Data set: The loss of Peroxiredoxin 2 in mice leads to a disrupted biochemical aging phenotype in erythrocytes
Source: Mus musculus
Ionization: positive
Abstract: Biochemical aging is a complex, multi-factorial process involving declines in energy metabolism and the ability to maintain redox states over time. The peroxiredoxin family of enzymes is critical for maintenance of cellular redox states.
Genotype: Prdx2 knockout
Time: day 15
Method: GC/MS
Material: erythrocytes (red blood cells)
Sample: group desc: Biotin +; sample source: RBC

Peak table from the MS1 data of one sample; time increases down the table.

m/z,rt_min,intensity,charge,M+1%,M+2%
92.1,12.60,8.9e4,-,-,-
119.1,12.60,8.7e4,-,-,-
78.0,12.60,8.2e4,-,-,-
118.3,12.60,8.0e4,-,-,-
104.9,12.60,7.7e4,-,-,-
120.3,12.60,7.7e4,-,-,-
131.0,12.60,6.7e4,-,-,-
123.3,12.60,6.3e4,-,-,-
311.4,12.60,6.1e4,-,-,-
133.1,12.60,1.1e5,-,-,-
74.1,12.61,9.2e4,-,-,-
193.2,12.61,7.6e4,-,-,-
299.1,12.62,6.5e4,-,-,-
258.2,12.63,1.7e5,-,-,-
206.6,12.63,1.3e5,-,-,-
205.4,12.63,7.9e4,-,-,-
56.1,12.65,9.1e4,-,-,-
311.4,12.65,6.2e4,-,-,-
325.1,12.66,6.3e4,-,-,-
72.3,12.67,9.1e4,-,-,-
267.0,12.67,7.7e4,-,-,-
96.2,12.68,6.9e4,-,-,-
56.2,12.68,6.8e4,-,-,-
146.2,12.69,7.3e4,-,-,-
206.5,12.69,1.5e5,-,-,-
77.2,12.70,8.8e4,-,-,-
57.1,12.70,7.5e4,-,-,-
192.2,12.71,7.0e4,-,-,-
299.1,12.72,1.0e5,-,-,-
317.3,12.72,7.1e4,-,-,-
318.3,12.72,1.4e5,-,-,-
191.1,12.72,1.0e5,-,-,-
205.3,12.72,8.8e4,-,-,-
315.1,12.72,7.2e4,-,-,-
96.1,12.73,9.1e4,-,-,-
206.0,12.74,7.3e4,-,-,-
92.8,12.74,6.8e4,-,-,-
341.1,12.75,9.9e4,-,-,-
325.2,12.75,8.3e4,-,-,-
96.3,12.76,9.5e4,-,-,-
267.0,12.77,6.0e4,-,-,-
193.1,12.77,9.5e4,-,-,-
77.0,12.78,7.7e4,-,-,-
74.4,12.78,8.6e4,-,-,-
206.2,12.80,7.7e4,-,-,-
149.1,12.80,6.3e4,-,-,-
283.2,12.80,6.3e4,-,-,-
190.7,12.81,7.7e4,-,-,-
133.0,12.82,7.8e4,-,-,-
299.1,12.82,6.8e4,-,-,-
148.1,12.83,8.1e4,-,-,-
95.8,12.84,7.8e4,-,-,-
209.1,12.84,1.1e5,-,-,-
298.8,12.84,6.4e4,-,-,-
133.1,12.85,8.4e4,-,-,-
327.0,12.85,7.0e4,-,-,-
192.3,12.85,6.0e4,-,-,-
206.5,12.85,1.8e5,-,-,-
95.0,12.85,6.5e4,-,-,-
74.2,12.86,9.9e4,-,-,-
341.3,12.86,8.2e4,-,-,-
280.5,12.87,7.1e4,-,-,-
95.9,12.88,9.3e4,-,-,-
77.2,12.89,6.7e4,-,-,-
221.1,12.90,1.0e5,-,-,-
146.3,12.90,7.5e4,-,-,-
205.5,12.91,8.0e4,-,-,-
74.3,12.91,7.3e4,-,-,-
75.4,12.93,1.2e5,-,-,-
72.2,12.93,6.6e4,-,-,-
342.1,12.94,6.1e4,-,-,-
283.1,12.95,7.3e4,-,-,-
327.1,12.95,6.1e4,-,-,-
96.1,12.95,8.8e4,-,-,-
50.9,12.96,6.3e4,-,-,-
74.1,12.97,9.0e4,-,-,-
133.2,12.97,8.1e4,-,-,-
204.2,12.98,1.1e5,-,-,-
72.1,12.98,9.6e4,-,-,-
342.1,12.98,9.0e4,-,-,-
191.2,13.00,8.2e4,-,-,-
76.5,13.00,7.7e4,-,-,-
146.1,13.01,7.1e4,-,-,-
283.1,13.02,7.7e4,-,-,-
146.8,13.02,1.8e5,-,-,-
192.2,13.03,6.1e4,-,-,-
91.0,13.04,7.2e4,-,-,-
299.1,13.04,1.1e5,-,-,-
209.1,13.06,1.2e5,-,-,-
205.6,13.06,7.9e4,-,-,-
193.0,13.06,6.5e4,-,-,-
193.2,13.06,9.2e4,-,-,-
342.1,13.07,7.6e4,-,-,-
117.1,13.07,1.3e5,-,-,-
134.2,13.07,1.3e5,-,-,-
148.2,13.07,1.1e5,-,-,-
79.2,13.07,1.1e5,-,-,-
131.0,13.07,9.2e4,-,-,-
132.2,13.07,8.6e4,-,-,-
89.1,13.07,7.4e4,-,-,-
329.5,13.07,7.3e4,-,-,-
325.1,13.07,7.2e4,-,-,-
146.2,13.07,7.1e4,-,-,-
69.1,13.07,1.8e5,-,-,-
280.8,13.07,1.4e5,-,-,-
78.2,13.07,1.4e5,-,-,-
56.0,13.07,1.4e5,-,-,-
89.6,13.07,1.2e5,-,-,-
70.1,13.07,1.1e5,-,-,-
90.3,13.07,1.1e5,-,-,-
65.1,13.07,1.1e5,-,-,-
106.1,13.07,1.1e5,-,-,-
119.0,13.07,9.8e4,-,-,-
85.1,13.07,9.8e4,-,-,-
67.1,13.07,8.8e4,-,-,-
221.3,13.07,8.8e4,-,-,-
54.2,13.07,7.8e4,-,-,-
83.0,13.07,7.6e4,-,-,-
118.1,13.07,7.3e4,-,-,-
77.3,13.07,7.0e4,-,-,-
205.1,13.07,6.8e4,-,-,-
97.4,13.07,6.3e4,-,-,-
105.1,13.08,1.7e5,-,-,-
74.1,13.09,1.1e5,-,-,-
221.0,13.09,6.3e4,-,-,-
267.0,13.10,6.1e4,1,22,-
372.2,13.10,9.6e4,-,-,-
96.0,13.10,9.0e4,-,-,-
280.5,13.11,1.0e5,-,-,-
149.1,13.12,2.3e5,-,-,-
55.2,13.12,9.9e4,-,-,-
191.3,13.12,6.9e4,-,-,-
57.1,13.12,1.0e5,-,-,-
70.3,13.12,6.2e4,-,-,-
77.1,13.13,7.8e4,-,-,-
206.6,13.14,2.4e5,-,-,-
146.6,13.14,1.3e5,-,-,-
133.0,13.15,1.3e5,-,-,-
72.2,13.15,1.0e5,-,-,-
132.0,13.15,6.1e4,-,-,-
191.1,13.16,1.5e5,-,-,-
355.1,13.17,7.2e4,-,-,-
117.1,13.17,1.1e5,-,-,-
206.2,13.17,1.2e5,-,-,-
280.7,13.18,1.2e5,-,-,-
135.1,13.18,8.5e4,-,-,-
119.1,13.18,6.6e4,-,-,-
176.9,13.18,6.5e4,-,-,-
96.1,13.19,1.3e5,-,-,-
79.1,13.20,7.1e4,-,-,-
325.1,13.21,6.6e4,-,-,-
299.1,13.22,7.7e4,-,-,-
129.1,13.23,8.1e4,-,-,-
72.4,13.24,1.8e5,-,-,-
340.6,13.24,1.0e5,-,-,-
205.3,13.24,9.3e4,-,-,-
265.3,13.24,6.2e4,-,-,-
132.5,13.24,6.1e4,-,-,-
282.1,13.26,9.8e4,-,-,-
327.1,13.26,6.8e4,-,-,-
221.2,13.27,1.2e5,1,24,30
355.0,13.27,7.0e4,-,-,-
326.7,13.29,6.8e4,-,-,-
146.5,13.31,7.1e4,-,-,-
220.4,13.33,7.1e4,-,-,-
282.0,13.34,7.3e4,-,-,-
135.1,13.34,6.1e4,-,-,-
206.5,13.34,2.1e5,-,-,-
299.1,13.34,8.0e4,-,-,-
96.6,13.34,6.8e4,-,-,-
133.1,13.34,1.3e5,-,-,-
192.3,13.36,8.0e4,-,-,-
59.1,13.36,6.1e4,-,-,-
77.1,13.37,9.1e4,-,-,-
325.0,13.37,6.4e4,-,-,-
130.7,13.37,6.1e4,-,-,-
74.1,13.37,1.3e5,-,-,-
148.2,13.37,1.1e5,-,-,-
273.3,13.37,8.5e4,-,-,-
156.2,13.37,6.0e4,-,-,-
267.2,13.38,8.0e4,-,-,-
193.2,13.38,1.1e5,-,-,-
57.3,13.38,6.6e4,-,-,-
221.2,13.39,1.0e5,-,-,-
71.8,13.39,6.4e4,-,-,-
299.2,13.39,9.5e4,-,-,-
206.0,13.39,7.6e4,-,-,-
267.1,13.40,8.6e4,-,-,-
342.1,13.41,7.0e4,-,-,-
355.2,13.41,7.2e4,-,-,-
206.4,13.43,2.1e5,-,-,-
192.1,13.43,7.7e4,-,-,-
135.0,13.43,6.6e4,-,-,-
283.2,13.43,9.8e4,-,-,-
324.8,13.43,6.3e4,-,-,-
83.2,13.44,5.9e4,-,-,-
341.3,13.45,9.3e4,-,-,-
66.1,13.45,6.4e4,-,-,-
343.2,13.45,6.4e4,1,37,-
133.0,13.46,8.1e4,-,-,-
